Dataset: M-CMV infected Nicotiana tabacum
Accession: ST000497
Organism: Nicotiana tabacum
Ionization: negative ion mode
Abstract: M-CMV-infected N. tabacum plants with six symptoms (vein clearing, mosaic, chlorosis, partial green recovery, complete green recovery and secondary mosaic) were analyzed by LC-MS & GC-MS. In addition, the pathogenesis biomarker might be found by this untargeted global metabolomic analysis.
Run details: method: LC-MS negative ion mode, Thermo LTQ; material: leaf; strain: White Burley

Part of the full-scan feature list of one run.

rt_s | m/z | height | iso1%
185 | 709.3 | 8.3e2 | -
185 | 368.2 | 7.7e2 | -
185 | 451.0 | 7.3e2 | -
185 | 316.4 | 6.8e2 | -
186 | 703.4 | 2.4e3 | -
186 | 249.2 | 1.4e3 | -
186 | 263.1 | 1.0e3 | -
186 | 730.4 | 8.5e2 | -
186 | 725.3 | 8.0e2 | -
186 | 279.1 | 7.8e2 | -
186 | 362.2 | 7.4e2 | -
186 | 445.3 | 2.2e3 | 36
186 | 250.3 | 1.9e3 | -
186 | 417.3 | 1.4e3 | -
186 | 437.3 | 1.2e3 | -
186 | 349.2 | 8.0e2 | -
187 | 645.1 | 1.1e3 | -
187 | 482.4 | 6.8e2 | -
187 | 457.3 | 6.7e2 | -
188 | 86.2 | 1.8e3 | -
188 | 435.4 | 1.0e3 | -
188 | 429.6 | 9.6e2 | -
188 | 458.6 | 7.1e2 | -
188 | 282.2 | 6.9e2 | -
188 | 601.7 | 6.7e2 | -
188 | 479.3 | 5.3e3 | 21
188 | 430.2 | 2.9e3 | -
188 | 239.0 | 1.1e3 | -
188 | 854.4 | 9.6e2 | -
188 | 565.2 | 8.4e2 | -
188 | 450.1 | 8.1e2 | -
188 | 939.5 | 7.6e2 | -
189 | 869.4 | 6.0e3 | 33
189 | 214.2 | 3.3e3 | -
189 | 448.6 | 9.9e2 | -
189 | 523.2 | 8.5e2 | -
189 | 642.9 | 8.1e2 | -
189 | 447.1 | 7.2e2 | -
189 | 515.1 | 7.1e2 | -
190 | 300.1 | 2.0e3 | -
